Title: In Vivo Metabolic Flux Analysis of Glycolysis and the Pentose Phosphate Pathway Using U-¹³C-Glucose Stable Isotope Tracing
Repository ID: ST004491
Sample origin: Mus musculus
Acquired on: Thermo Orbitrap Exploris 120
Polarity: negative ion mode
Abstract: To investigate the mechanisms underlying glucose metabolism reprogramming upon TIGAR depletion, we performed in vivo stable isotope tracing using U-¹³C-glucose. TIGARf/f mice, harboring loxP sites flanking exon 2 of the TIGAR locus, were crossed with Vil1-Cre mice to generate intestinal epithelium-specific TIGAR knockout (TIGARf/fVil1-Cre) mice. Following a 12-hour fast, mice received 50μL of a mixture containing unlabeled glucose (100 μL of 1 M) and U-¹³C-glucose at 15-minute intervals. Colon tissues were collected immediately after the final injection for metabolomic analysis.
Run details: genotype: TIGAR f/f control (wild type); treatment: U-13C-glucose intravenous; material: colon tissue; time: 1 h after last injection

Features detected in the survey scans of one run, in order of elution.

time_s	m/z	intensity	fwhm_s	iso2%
327	350.050	2.7e5	3	-
327	193.903	2.6e5	2	-
327	250.905	2.1e5	3	-
327	641.091	2.0e5	66	-
327	78.958	1.9e5	4	-
327	352.057	1.8e5	3	-
327	79.957	1.7e5	2	-
327	524.942	1.7e5	2	-
328	179.892	1.1e6	3	-
328	717.069	8.5e5	2	10
328	242.034	5.0e5	2	-
328	348.037	3.3e5	2	-
328	248.957	3.3e5	2	-
328	401.966	2.3e5	2	-
328	445.008	2.3e5	3	-
328	560.081	1.9e5	3	-
328	739.051	1.7e5	3	-
328	345.009	1.7e5	2	-
328	369.022	1.4e6	3	4
328	384.996	5.7e5	3	-
328	207.015	4.4e5	1	-
328	266.922	4.2e5	3	-
328	733.043	3.7e5	2	-
328	174.947	3.7e5	2	-
328	228.958	3.6e5	3	-
328	788.090	3.1e5	4	-
328	539.020	3.0e5	2	-
328	1043.133	1.9e5	2	-
328	230.960	5.0e5	2	-
328	470.047	4.0e5	2	-
328	136.007	2.5e5	2	-
328	473.057	2.1e5	1	-
329	89.024	7.5e5	5	-
329	399.974	5.5e5	2	22
329	173.009	3.9e5	7	-
329	113.024	3.4e5	2	-
329	174.041	3.1e5	2	-
329	303.059	3.0e5	2	-
329	648.096	2.6e5	2	27
329	466.999	2.5e5	4	-
329	300.049	1.4e6	2	17
329	752.132	3.4e5	2	-
329	192.911	2.5e5	2	-
329	451.025	2.2e5	3	-
329	306.069	2.2e5	2	-
329	115.004	7.3e5	1	-
329	239.962	3.5e5	2	-
329	132.030	2.8e5	3	-
329	236.953	2.5e5	8	-
329	481.050	6.4e5	2	-
329	274.105	2.3e5	2	-
330	136.033	8.6e5	2	-
330	87.045	3.7e5	2	-
330	555.062	1.9e5	2	-
330	273.966	1.8e5	2	-
330	144.923	2.1e5	1	-
330	577.044	1.7e5	3	-
330	115.004	7.7e5	1	-
330	184.955	3.0e5	2	-
331	328.937	6.1e5	3	-
331	337.056	2.2e5	2	-
331	307.940	1.8e5	2	-
331	363.038	1.7e5	2	-
331	89.024	1.3e6	3	-
331	172.955	1.0e6	2	4
331	423.022	4.5e5	2	-
331	117.019	4.5e5	5	-
331	144.923	4.2e5	2	-
331	100.934	3.8e5	2	-
331	101.024	3.5e5	5	-
331	200.950	2.6e5	2	-
331	459.000	2.1e5	3	-
331	437.034	1.9e5	2	-
331	437.019	1.9e5	3	-
331	112.052	5.7e5	4	-
331	228.997	5.3e5	4	-
331	157.012	3.7e5	4	-
332	429.058	2.3e5	2	-
332	115.004	8.9e5	2	-
333	89.024	9.9e5	2	-
333	154.947	3.8e5	7	-
333	172.958	2.4e5	7	-
333	563.063	1.7e5	2	-
333	160.025	2.6e5	3	-
333	415.062	2.2e5	2	-
333	85.029	9.4e5	1	-
333	432.984	5.0e5	2	-
333	201.025	2.7e5	3	-
333	192.911	2.7e5	2	-
333	176.895	2.3e5	3	-
333	117.929	3.8e5	2	-
333	136.892	3.2e5	4	-
333	246.955	2.2e5	2	-
334	246.038	4.3e5	2	-
334	166.984	1.8e5	7	-
334	249.048	4.6e5	2	-
334	244.031	4.2e5	4	-
334	201.026	3.1e5	2	-
334	325.031	2.4e5	2	-
334	245.034	2.4e5	2	-
335	195.906	8.9e5	4	-
335	272.883	7.3e5	3	-
335	112.052	5.2e5	1	-
335	192.911	3.0e5	2	-
335	114.934	1.9e5	8	-
335	115.004	9.4e5	3	-
335	229.083	2.9e5	1	-
335	193.026	5.2e5	12	-
335	87.009	5.0e5	6	-
335	173.009	3.9e5	2	-
335	89.024	1.2e6	4	-
335	342.953	1.0e6	1	-
335	172.955	9.9e5	1	-
335	274.872	7.9e5	1	-
335	144.923	4.9e5	1	-
335	100.934	3.4e5	1	-
335	362.986	3.0e5	2	-
335	282.029	2.8e5	2	-
335	200.950	2.1e5	1	-
335	137.034	2.1e5	4	-
336	194.900	1.1e6	2	-
336	328.937	8.6e5	1	-
336	422.026	5.7e5	1	-
336	152.986	5.2e5	1	-
336	296.820	4.6e5	1	-
336	336.888	3.7e5	1	-
336	450.838	3.2e5	1	-
336	328.034	3.1e5	1	-
336	479.949	3.1e5	1	-
336	425.038	2.6e5	1	-
336	256.952	2.4e5	1	-
336	352.861	2.2e5	2	-
336	538.047	2.0e5	3	-
336	318.877	1.9e5	1	-
336	460.963	1.9e5	1	-
336	407.027	1.8e5	1	-
336	540.054	1.8e5	2	-
336	216.928	1.4e6	1	-
336	341.004	6.4e5	2	-
336	434.864	3.0e5	2	-
336	803.013	2.2e5	2	-
336	312.977	2.1e5	1	-
336	532.841	1.7e5	2	-
336	314.905	1.4e6	3	-
336	198.918	7.7e5	2	-
336	330.879	5.7e5	3	-
336	232.902	4.9e5	2	-
336	412.882	4.3e5	2	-
336	202.969	2.9e5	7	-
336	428.856	2.7e5	3	-
336	105.019	2.7e5	2	-
336	526.824	1.8e5	2	-
336	412.870	1.7e5	3	-
336	229.012	1.4e6	1	-
336	402.995	1.4e6	2	-
336	487.100	1.2e6	3	-
336	436.828	5.5e5	2	-
336	462.927	4.8e5	2	-
336	98.974	4.2e5	1	-
336	547.121	3.0e5	3	-
336	452.802	2.2e5	2	-
336	879.007	1.9e5	2	-
337	683.054	6.8e5	2	-
337	298.858	5.1e5	2	-
337	781.031	4.0e5	2	-
337	428.847	3.0e5	2	-
337	534.805	2.4e5	2	-
337	652.756	2.3e5	2	-
337	252.921	2.0e5	2	-
337	418.883	1.9e5	2	-
337	554.779	1.9e5	2	-
337	390.900	1.2e6	2	-
337	75.009	1.2e6	5	-
337	488.877	4.9e5	2	-
337	610.800	4.4e5	2	-
337	732.722	3.3e5	2	-
337	254.913	3.3e5	5	-
337	634.745	2.8e5	1	-
337	448.911	2.5e5	2	-
337	586.854	2.1e5	2	-
337	596.826	1.7e5	2	-
337	229.012	1.5e6	1	-
337	236.903	1.2e6	4	-
337	98.974	6.0e5	1	-
337	174.947	5.1e5	6	-
337	260.939	4.5e5	2	-
337	398.886	3.3e5	2	-
337	80.963	2.9e5	3	-
337	326.989	2.2e5	3	-
338	115.004	1.2e6	1	-
338	201.071	5.4e5	5	-
338	743.898	3.4e5	3	-
338	645.921	3.6e5	3	-
338	565.955	2.2e5	2	-
338	618.086	1.7e5	3	-
338	202.079	1.5e6	7	-
338	621.976	5.7e5	3	-
338	719.953	2.3e5	2	-
338	523.999	1.4e6	3	-
338	616.150	1.1e6	2	-
338	615.147	9.1e5	2	-
338	290.088	8.2e5	2	-
338	619.160	6.0e5	2	28
338	394.085	4.7e5	2	-
338	431.039	4.7e5	3	-
338	875.033	4.4e5	3	-
338	618.157	4.0e5	2	-
338	291.091	3.8e5	2	-
338	372.061	3.6e5	2	-
338	322.044	3.3e5	3	-
338	393.082	3.0e5	2	-
338	193.026	3.0e5	1	-
338	293.098	3.0e5	2	-
338	292.095	2.2e5	2	-
338	622.170	2.2e5	2	-
338	106.506	1.8e5	3	-
339	370.054	1.2e6	2	-
339	203.087	1.0e6	6	-
339	391.075	9.2e5	2	-
339	134.047	6.2e5	2	-
339	371.058	4.9e5	2	-
339	392.079	4.1e5	2	-
339	373.064	4.0e5	2	-
339	374.068	2.3e5	2	-
339	168.981	6.6e5	1	-
339	430.036	4.3e5	3	-
339	376.075	2.6e5	2	-
339	408.012	2.0e5	3	-
339	279.567	1.7e5	2	-
339	891.007	1.8e5	2	-
339	643.958	1.1e6	3	-
339	71.014	9.6e5	2	-
339	561.955	6.3e5	3	-
339	134.047	6.3e5	1	-
339	179.884	4.2e5	7	-
339	117.010	3.6e5	2	-
339	448.004	3.4e5	3	-
339	525.948	3.2e5	2	-
339	231.028	3.1e5	2	-
339	741.935	2.4e5	4	-
339	463.978	1.7e5	2	-
339	973.009	1.7e5	2	-
340	265.148	4.2e5	8	-
340	659.933	4.1e5	3	-
340	505.979	3.5e5	5	-
340	755.074	2.4e5	3	-
340	88.040	2.6e5	17	-
340	150.971	2.1e5	2	-
340	296.820	4.6e5	3	-
340	89.024	1.2e6	2	-
340	563.032	3.3e5	2	-
340	659.040	3.3e5	3	-
340	685.006	2.4e5	2	33
341	637.058	7.9e5	2	-
341	112.052	6.6e5	7	-
341	323.029	4.3e5	2	-
341	664.973	2.6e5	2	24
341	525.941	1.7e5	1	-
341	116.007	8.1e5	3	-
341	340.937	4.2e5	2	-
341	452.048	3.9e5	2	-
341	617.018	2.7e5	2	-
341	550.025	1.8e5	2	-
341	443.938	1.7e5	3	-
341	535.037	1.5e6	2	12
341	308.005	1.0e6	3	-
341	289.995	7.7e5	2	-
341	192.018	4.6e5	2	-
341	141.017	3.5e5	1	-
341	501.031	2.8e5	2	-
341	136.024	2.6e5	4	-
341	120.981	2.6e5	2	-
341	848.094	2.5e5	2	-
341	850.036	1.9e5	1	-
342	519.041	1.3e6	2	-
342	632.100	9.7e5	1	-
342	165.040	7.0e5	5	-
342	730.077	5.7e5	1	-
342	541.023	3.8e5	2	-
342	843.136	2.7e5	1	-
342	828.054	2.3e5	1	-
342	135.019	2.1e5	10	-
342	654.082	1.7e5	1	-
342	387.972	1.7e5	2	-
342	409.043	5.3e5	2	-
342	405.982	3.5e5	3	-
342	639.000	3.0e5	2	-
342	274.872	2.8e5	4	-
342	296.895	2.7e5	4	-
342	752.059	2.4e5	2	-
342	443.046	2.0e5	1	-
342	158.939	1.9e5	5	-
342	391.033	1.8e5	2	-
342	408.047	1.7e5	2	-
342	116.007	7.5e5	1	-
342	134.047	4.5e5	2	-
342	329.987	3.9e5	3	-
342	117.010	3.4e5	2	-
342	427.964	2.8e5	3	-
342	298.024	2.2e5	3	-
342	399.046	1.9e5	2	-
342	194.947	1.3e6	2	-
342	358.948	9.1e5	2	14
342	207.015	5.0e5	2	-
342	361.958	2.5e5	2	-
343	306.940	8.7e5	2	-
343	262.033	5.4e5	2	17
343	265.043	4.9e5	3	-
343	172.955	2.9e5	2	-
343	349.022	2.3e5	11	-
343	200.986	2.1e5	3	-
343	144.923	2.0e5	2	-
343	87.009	5.2e5	5	-
343	194.030	1.9e5	3	-
343	356.999	1.9e5	3	-
343	112.052	6.7e5	9	-
343	89.024	1.1e6	5	-
343	259.971	7.8e5	4	-
343	72.993	3.0e5	7	-
343	357.948	2.6e5	4	-
343	715.981	1.9e5	2	-
344	173.009	5.1e5	2	-
344	618.004	3.0e5	2	-
344	136.024	2.8e5	3	-
344	335.966	2.3e5	3	-
344	192.023	1.5e6	4	-
344	237.989	1.2e6	2	-
344	219.978	6.8e5	3	-
344	112.012	6.6e5	3	-
344	134.047	4.0e5	4	-
344	802.065	3.1e5	2	-
344	661.046	3.0e5	2	-
344	217.989	2.5e5	3	-
344	520.027	2.5e5	2	-
344	444.032	2.2e5	2	-
344	113.015	2.0e5	2	-
344	900.042	1.9e5	2	-
344	154.966	1.7e5	3	-
344	191.023	1.7e5	2	-
344	416.964	1.7e5	3	-
344	303.013	9.2e5	2	-
344	281.031	6.9e5	2	-
344	241.960	4.5e5	3	-
344	400.990	3.9e5	2	-
344	759.023	3.5e5	2	-
344	379.008	2.8e5	2	-
344	239.937	2.6e5	2	-
344	476.985	2.4e5	3	-
345	322.045	1.3e6	2	-
345	318.987	2.6e5	3	-
345	275.945	2.4e5	4	-
345	422.972	1.9e5	2	-
345	639.986	1.7e5	2	-
345	135.021	1.0e6	10	-
345	165.040	8.6e5	5	-
345	173.009	6.0e5	2	-
345	391.055	3.0e5	2	-
345	134.895	2.8e5	5	-
345	113.015	2.7e5	2	-
345	420.022	1.8e5	2	-
346	116.007	1.2e6	4	-
346	116.929	1.1e6	4	-
346	117.010	4.8e5	6	-
346	73.021	1.8e5	2	-
346	89.024	1.1e6	3	-
346	72.017	5.7e5	3	-
346	444.091	5.4e5	2	-
346	138.971	5.1e5	2	-
346	170.939	3.0e5	2	-
346	126.949	2.3e5	8	-
346	586.059	7.1e5	4	-
346	565.012	6.3e5	2	-
346	129.019	4.7e5	5	-
346	134.895	4.6e5	2	-
346	589.069	2.9e5	4	-
346	608.054	2.7e5	2	-
346	588.066	2.7e5	4	-
346	662.989	2.2e5	2	-
346	214.929	2.2e5	2	-
346	338.989	1.3e6	11	-
346	621.038	3.7e5	2	41
346	467.035	3.4e5	2	-
346	136.024	2.8e5	5	-
346	261.038	2.7e5	2	-
346	592.079	1.9e5	4	-
346	580.987	1.8e5	2	-
347	351.057	6.3e5	2	21
347	138.971	8.7e5	2	-
347	94.981	4.0e5	3	-
347	265.043	2.2e5	2	-
347	116.929	1.4e6	2	-
347	259.022	9.8e5	2	10
347	172.955	2.8e5	3	-
347	113.015	2.5e5	3	-
347	358.948	1.9e5	2	-
348	302.065	9.7e5	2	-
348	262.033	1.8e5	3	-
348	360.971	1.8e5	6	-
348	292.043	1.7e5	2	-
348	629.135	1.2e6	2	9
